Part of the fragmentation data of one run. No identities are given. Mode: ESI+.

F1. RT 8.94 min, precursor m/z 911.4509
# m/z (Th)  Relative
89.061  38
115.076  27
119.052  61
120.055  16
133.088  100
134.090  16
145.069  23
147.050  53
163.080  64
177.113  50
189.096  26
207.108  59
221.142  17
231.142  16
233.122  26
239.094  22
251.132  50
295.158  21
299.062  25
355.071  25
359.027  16
911.445  25

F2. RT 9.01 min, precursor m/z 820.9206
# m/z (Th)  Relative
89.062  52
119.053  81
133.087  100
145.068  18
147.047  58
159.103  31
163.078  42
167.056  16
177.113  23
189.094  32
191.079  19
205.125  16
207.106  95
225.044  21
233.122  16
239.096  26
251.132  46
277.155  19
299.060  22
355.072  21
817.584  39
818.564  21

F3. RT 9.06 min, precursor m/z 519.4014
# m/z (Th)  Relative
79.060  1
93.072  2
105.073  1
119.092  1
137.098  1
145.100  1
149.134  1
151.114  2
164.021  1
173.098  1
193.088  2
217.122  1
231.100  1
263.163  100
264.167  18
265.166  3
274.928  1
281.166  1
332.150  1
473.370  2
517.369  1
519.402  20

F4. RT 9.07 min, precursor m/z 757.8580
# m/z (Th)  Relative
89.061  81
119.053  69
133.088  100
147.047  87
157.127  30
159.103  32
161.095  27
163.080  54
167.055  60
175.137  26
177.115  61
189.097  26
191.079  26
207.108  31
225.042  44
239.096  43
251.130  42
475.307  34
501.284  25
643.420  31
755.512  37
755.569  57

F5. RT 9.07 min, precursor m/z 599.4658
# m/z (Th)  Relative
81.071  1
95.088  1
137.099  1
157.103  1
167.107  1
183.102  2
195.102  2
209.118  1
315.157  2
316.158  1
317.172  25
318.177  4
393.351  1
411.363  100
412.366  30
413.367  4

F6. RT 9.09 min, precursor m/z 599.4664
# m/z (Th)  Relative
81.072  2
95.086  1
107.048  1
123.082  1
123.122  2
151.152  1
157.102  2
159.119  1
167.109  2
179.108  1
183.106  2
195.100  2
217.161  1
315.157  2
317.172  22
318.179  3
319.186  1
393.354  2
411.362  100
412.366  32
413.368  6
597.480  2

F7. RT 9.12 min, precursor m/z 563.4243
# m/z (Th)  Relative
109.997  3
135.121  4
167.109  4
179.102  3
183.071  3
195.102  3
197.115  3
225.113  5
279.112  3
279.155  4
282.272  5
282.282  4
291.155  5
297.173  3
310.300  4
333.214  4
335.219  4
353.192  3
399.236  3
561.329  6
561.388  8
563.426  100

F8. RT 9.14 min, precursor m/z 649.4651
# m/z (Th)  Relative
101.068  5
125.092  5
127.110  5
133.087  7
211.095  18
227.202  11
228.138  5
334.166  6
335.187  9
363.212  17
371.238  9
393.225  25
439.381  13
440.385  7
461.355  10
505.348  12
506.360  5
579.468  6
581.460  5
646.467  12
647.479  26
649.464  100

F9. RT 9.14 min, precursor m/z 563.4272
# m/z (Th)  Relative
89.061  13
101.088  8
109.047  8
139.055  10
195.093  9
206.126  8
219.099  9
248.213  9
255.052  9
264.171  8
265.056  8
279.158  10
282.278  13
293.148  10
317.160  8
437.278  8
476.342  8
514.418  8
560.512  14
561.330  13
561.396  17
563.426  100

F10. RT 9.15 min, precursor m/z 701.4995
# m/z (Th)  Relative
146.112  10
177.111  9
189.127  11
199.164  11
215.146  10
227.205  15
234.152  11
263.124  10
309.275  14
310.277  10
347.216  13
403.243  11
415.212  15
417.226  19
418.227  20
419.233  11
447.275  10
485.408  10
501.389  11
698.441  10
699.481  38
701.495  100

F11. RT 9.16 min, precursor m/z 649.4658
# m/z (Th)  Relative
95.092  15
115.091  12
163.077  13
211.094  30
225.108  17
231.136  11
233.075  11
239.134  10
239.238  11
283.263  13
335.178  12
337.190  10
362.206  12
363.212  14
390.236  14
393.220  18
439.375  17
440.371  12
645.465  11
646.472  34
647.481  50
649.467  100

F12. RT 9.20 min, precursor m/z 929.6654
# m/z (Th)  Relative
117.092  98
157.120  31
175.132  58
233.174  98
234.181  27
295.189  28
371.241  42
389.250  56
403.248  32
447.291  66
505.335  53
563.375  42
621.420  52
622.428  28
679.468  78
737.512  39
795.547  49
911.630  45
912.631  33
925.581  28
927.634  57
929.658  100

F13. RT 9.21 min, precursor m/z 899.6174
# m/z (Th)  Relative
87.046  100
117.091  23
175.134  28
203.129  52
227.198  25
233.175  16
255.156  20
261.171  25
313.202  14
319.214  17
329.146  13
397.273  13
423.296  14
487.314  15
515.324  15
533.324  22
707.450  14
765.503  20
823.553  16
897.605  21
897.675  23
899.625  37

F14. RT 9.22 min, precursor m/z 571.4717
# m/z (Th)  Relative
81.073  4
125.093  2
132.996  2
135.119  3
143.085  3
145.102  3
149.136  2
151.076  2
152.081  2
164.118  2
175.119  2
179.141  2
183.120  2
243.185  2
261.146  23
262.147  4
275.159  2
275.266  2
289.174  5
411.362  100
412.366  28
413.366  6

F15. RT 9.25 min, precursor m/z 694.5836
# m/z (Th)  Relative
113.138  12
133.101  9
151.104  9
167.108  11
186.139  11
199.168  12
223.134  12
227.164  12
227.201  100
228.205  26
239.131  13
247.147  10
255.230  9
283.261  15
295.154  10
375.218  12
377.232  11
378.225  9
401.237  15
596.323  10
691.506  19
692.509  19

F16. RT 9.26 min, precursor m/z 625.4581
# m/z (Th)  Relative
123.042  11
135.117  10
175.130  19
195.101  13
233.176  15
389.249  11
391.969  10
438.785  10
447.290  15
456.009  11
467.298  10
476.002  11
540.004  21
541.007  16
558.014  10
563.374  14
621.967  10
622.029  100
622.419  13
622.501  11
623.030  59
623.472  13

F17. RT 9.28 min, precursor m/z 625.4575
# m/z (Th)  Relative
141.094  14
151.112  11
211.092  13
233.078  19
235.132  13
237.146  14
267.153  13
329.958  11
331.207  21
345.206  13
345.244  11
381.184  13
389.250  17
393.968  15
439.383  13
540.012  29
558.024  16
622.028  100
622.429  19
622.456  16
623.034  29
623.479  26

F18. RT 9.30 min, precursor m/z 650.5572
# m/z (Th)  Relative
89.064  2
130.061  2
159.121  3
179.108  4
195.121  3
199.167  5
200.172  3
221.076  3
223.132  3
227.201  100
228.204  24
231.141  3
255.234  9
283.255  6
335.178  3
364.219  5
365.213  4
647.468  6
648.105  12
648.453  10
648.777  5
650.564  2

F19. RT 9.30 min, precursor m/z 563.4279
# m/z (Th)  Relative
97.094  8
113.066  7
121.092  7
141.075  7
191.114  7
209.070  7
227.197  11
233.110  7
234.115  12
255.232  10
269.130  8
279.154  10
282.280  10
283.130  7
307.167  7
310.314  7
335.231  7
359.070  7
559.409  7
561.320  14
561.456  13
563.427  100

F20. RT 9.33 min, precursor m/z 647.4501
# m/z (Th)  Relative
117.091  12
227.213  12
233.075  15
255.155  10
263.160  11
363.213  40
369.224  11
371.236  15
389.239  12
391.208  13
395.362  13
409.775  10
447.297  19
487.318  10
496.828  13
505.330  22
506.335  12
603.406  10
621.431  11
644.480  15
645.474  49
647.451  100

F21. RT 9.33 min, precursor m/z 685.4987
# m/z (Th)  Relative
133.086  14
167.057  19
177.112  14
221.142  14
235.130  10
239.094  18
249.109  10
355.069  9
399.214  9
399.284  10
401.229  100
402.234  30
403.246  19
429.250  9
431.275  17
463.243  10
619.492  9
682.567  21
683.477  19
683.529  10
683.569  12
685.496  73

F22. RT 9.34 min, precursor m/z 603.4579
# m/z (Th)  Relative
95.087  5
147.163  4
177.109  4
209.191  4
227.201  47
263.153  4
279.137  4
293.180  4
319.188  16
337.166  4
345.195  4
347.218  100
347.293  4
348.221  15
348.288  4
349.233  11
488.368  4
547.420  5
601.335  4
601.446  12
601.529  7
603.453  29

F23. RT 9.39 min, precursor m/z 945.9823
# m/z (Th)  Relative
87.047  27
89.061  52
115.078  32
117.090  12
119.054  41
133.086  100
147.048  28
159.103  30
163.081  53
166.093  17
177.113  35
189.094  24
191.107  13
203.129  13
207.106  29
215.141  14
251.133  17
295.107  14
295.162  13
339.181  14
429.094  13
942.698  13

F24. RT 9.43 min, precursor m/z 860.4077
# m/z (Th)  Relative
89.061  48
119.053  62
133.087  94
143.088  30
147.048  92
159.101  26
163.079  100
165.060  21
167.056  30
177.113  53
189.094  40
191.076  24
207.105  89
208.108  29
225.044  31
239.095  51
251.130  43
299.062  36
355.068  32
356.072  25
359.030  24
857.604  24

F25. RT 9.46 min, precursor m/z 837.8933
# m/z (Th)  Relative
87.045  26
89.061  69
115.077  18
119.053  84
133.087  86
145.070  22
147.048  100
159.104  24
163.079  78
167.058  23
177.111  33
189.094  27
207.106  36
225.042  29
227.201  63
239.097  49
251.135  25
255.231  36
283.260  32
295.154  16
299.060  39
355.070  19

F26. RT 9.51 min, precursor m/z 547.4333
# m/z (Th)  Relative
97.101  2
101.074  3
107.090  1
127.074  1
193.126  2
194.019  2
207.094  1
217.085  1
231.065  2
244.180  1
255.130  2
261.142  1
263.162  100
264.166  17
265.167  2
273.052  1
281.174  2
282.177  3
292.053  1
545.361  3
545.436  2
547.433  14

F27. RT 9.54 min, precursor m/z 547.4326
# m/z (Th)  Relative
93.072  2
95.080  1
109.001  1
123.045  1
135.975  1
151.118  1
177.088  2
193.089  2
195.121  1
215.090  2
217.122  5
263.162  100
264.166  17
265.169  2
277.075  1
335.150  2
338.084  1
373.326  1
545.355  2
545.409  2
545.488  2
547.433  13

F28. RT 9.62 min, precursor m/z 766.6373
# m/z (Th)  Relative
101.072  3
133.089  2
147.120  2
161.132  3
163.071  4
177.113  3
227.200  19
255.231  100
255.293  2
256.236  18
257.242  5
269.256  3
283.263  13
284.265  4
359.240  2
435.282  2
445.302  3
750.622  2
763.563  4
764.492  3
764.579  3
766.635  8

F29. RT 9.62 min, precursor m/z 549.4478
# m/z (Th)  Relative
143.045  7
147.016  6
155.095  7
172.133  6
175.037  9
193.014  22
211.028  7
221.075  7
263.163  6
305.136  18
306.139  11
333.177  7
335.223  6
338.157  6
343.178  6
344.223  6
360.188  7
505.420  8
546.363  9
547.354  8
547.424  8
549.450  100

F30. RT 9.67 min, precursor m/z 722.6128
# m/z (Th)  Relative
123.045  2
125.099  1
133.088  2
169.198  3
213.215  1
227.201  21
228.202  4
241.214  1
255.231  100
256.237  15
257.241  3
269.245  2
283.264  9
284.266  2
293.141  1
299.205  1
313.162  1
405.339  1
434.285  1
685.453  1
719.539  2
722.616  3

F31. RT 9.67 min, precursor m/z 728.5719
# m/z (Th)  Relative
137.102  4
161.094  4
163.186  4
181.082  5
191.103  5
217.118  5
225.147  4
233.120  4
255.233  7
256.233  7
271.084  4
409.270  5
417.062  4
417.218  7
429.247  5
447.269  5
659.349  4
725.375  5
725.547  9
726.471  5
726.594  4
728.570  100

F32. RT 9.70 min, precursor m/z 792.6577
# m/z (Th)  Relative
109.104  4
133.088  10
137.132  5
155.108  4
155.147  5
163.148  6
185.156  5
219.216  7
220.215  4
231.221  5
235.199  5
253.218  11
254.224  4
263.237  5
267.230  9
281.248  100
282.251  29
307.268  5
309.280  8
587.481  6
789.581  10
792.656  19

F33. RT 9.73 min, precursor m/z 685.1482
# m/z (Th)  Relative
87.046  3
115.075  3
117.092  4
143.112  2
175.132  3
186.123  3
233.176  4
255.160  3
341.192  2
347.224  2
399.213  4
403.245  4
409.268  3
431.279  7
438.292  4
447.291  6
448.298  4
505.334  5
563.378  4
622.417  3
679.455  4
683.543  100

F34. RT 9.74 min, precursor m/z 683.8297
# m/z (Th)  Relative
87.047  31
115.077  46
117.092  69
175.114  34
221.117  40
233.175  72
255.230  59
256.234  68
257.239  33
313.198  33
371.246  36
389.251  59
399.213  35
429.281  33
431.276  100
447.295  74
505.338  94
563.372  72
622.422  31
679.454  85
680.470  34
681.505  39

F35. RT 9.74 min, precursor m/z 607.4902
# m/z (Th)  Relative
101.098  5
110.104  6
144.095  4
158.120  5
160.120  6
177.101  5
181.083  7
199.170  5
211.092  5
235.132  7
269.964  4
295.894  5
315.219  5
347.297  5
361.293  5
480.184  5
493.206  5
551.300  5
573.519  5
605.466  14
605.515  7
607.490  100

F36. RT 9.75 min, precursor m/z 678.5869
# m/z (Th)  Relative
87.048  5
115.076  5
168.109  5
199.136  5
207.137  5
227.201  24
233.175  6
255.231  100
256.235  17
269.244  5
283.262  9
291.214  5
311.297  5
363.217  7
447.294  5
495.260  8
505.328  6
518.450  5
551.327  7
675.436  5
675.518  16
676.519  12

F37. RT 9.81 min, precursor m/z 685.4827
# m/z (Th)  Relative
117.094  43
175.130  40
233.174  44
291.216  31
313.200  55
347.220  28
380.754  48
389.251  77
431.280  65
438.282  33
447.289  100
448.294  33
467.313  43
487.324  28
496.335  28
505.338  57
563.376  69
621.415  37
679.462  73
680.451  28
682.534  37
683.488  34

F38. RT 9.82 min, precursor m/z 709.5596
# m/z (Th)  Relative
103.078  2
123.116  2
125.097  3
144.078  2
177.114  2
193.125  3
253.218  2
273.187  2
281.249  3
282.220  3
282.255  3
283.253  4
345.236  2
361.235  3
377.157  2
401.230  4
427.260  3
666.050  2
706.492  2
706.817  2
707.553  4
709.557  100

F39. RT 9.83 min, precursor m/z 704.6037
# m/z (Th)  Relative
89.060  4
101.063  3
107.088  3
111.083  4
121.104  3
135.120  5
151.147  3
175.085  3
177.109  4
219.212  8
220.215  7
237.223  3
245.224  3
253.215  11
254.214  3
267.233  4
281.248  100
282.251  17
283.176  3
391.249  5
701.533  4
704.597  4

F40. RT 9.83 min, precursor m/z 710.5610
# m/z (Th)  Relative
95.054  4
121.067  5
128.079  5
133.089  6
163.074  5
165.125  5
167.058  5
183.102  6
193.124  8
197.118  5
208.817  5
279.162  5
281.242  4
345.246  6
401.227  25
402.229  5
429.273  4
687.471  5
707.207  6
707.551  5
708.542  6
710.562  100

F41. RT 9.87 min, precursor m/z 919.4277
# m/z (Th)  Relative
89.061  42
119.053  46
133.087  80
145.069  17
147.049  72
159.102  31
163.079  32
165.064  15
167.057  28
177.111  59
189.092  30
207.106  100
221.142  14
223.061  14
225.043  14
251.132  43
295.154  21
299.064  18
360.032  13
415.042  13
916.697  19
919.416  24

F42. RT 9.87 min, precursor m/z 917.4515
# m/z (Th)  Relative
89.061  51
115.076  39
117.091  19
119.054  53
133.087  100
145.069  19
147.049  57
163.078  59
167.056  36
177.111  32
187.117  18
189.095  23
191.074  19
207.105  57
221.085  18
225.043  25
233.120  20
239.094  21
251.132  58
355.066  21
913.666  19
915.677  18

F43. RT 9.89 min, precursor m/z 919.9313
# m/z (Th)  Relative
87.046  40
89.061  56
119.054  80
133.087  92
145.070  33
147.047  56
149.047  21
157.129  23
159.102  38
163.079  76
167.059  33
175.097  21
177.113  65
189.097  24
191.075  24
207.108  100
221.138  31
225.045  20
233.118  32
239.095  35
251.128  65
919.930  25

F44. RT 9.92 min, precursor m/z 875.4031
# m/z (Th)  Relative
89.060  58
119.054  69
133.066  21
133.085  100
134.089  20
145.077  28
147.048  45
163.079  46
165.057  24
167.056  25
177.113  27
179.125  20
187.119  24
189.094  38
207.105  79
221.143  20
233.119  20
251.132  34
281.245  36
295.155  33
715.632  21
873.606  26

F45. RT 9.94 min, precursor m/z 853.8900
# m/z (Th)  Relative
77.002  34
89.061  53
117.093  34
119.052  51
133.086  100
147.046  69
163.077  73
167.055  47
189.094  71
207.104  81
225.118  29
239.095  50
251.132  73
281.245  50
299.058  37
313.168  34
319.194  34
369.790  28
591.387  29
597.417  31
642.451  31
851.547  61

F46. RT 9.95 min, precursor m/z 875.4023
# m/z (Th)  Relative
89.059  37
117.039  28
119.056  100
133.089  68
145.070  44
147.048  50
149.100  30
167.059  56
189.100  31
226.956  29
239.087  37
243.946  31
299.058  28
300.136  32
301.058  34
341.012  36
431.129  32
555.994  29
619.397  30
873.081  69
873.602  43
873.645  54

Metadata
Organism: Homo sapiens
Acquired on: maXis
Study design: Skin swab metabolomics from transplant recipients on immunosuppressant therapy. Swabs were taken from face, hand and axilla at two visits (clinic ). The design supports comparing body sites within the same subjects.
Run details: side: Left; material: hand skin swab; time: clinic visit; extract: methanol 100%; method: reverse phase C18, ESI positive, maXis Impact HD; clinical group: transplant recipients, chronic illness; treatment: immunosuppressant therapy after organ transplant
Project: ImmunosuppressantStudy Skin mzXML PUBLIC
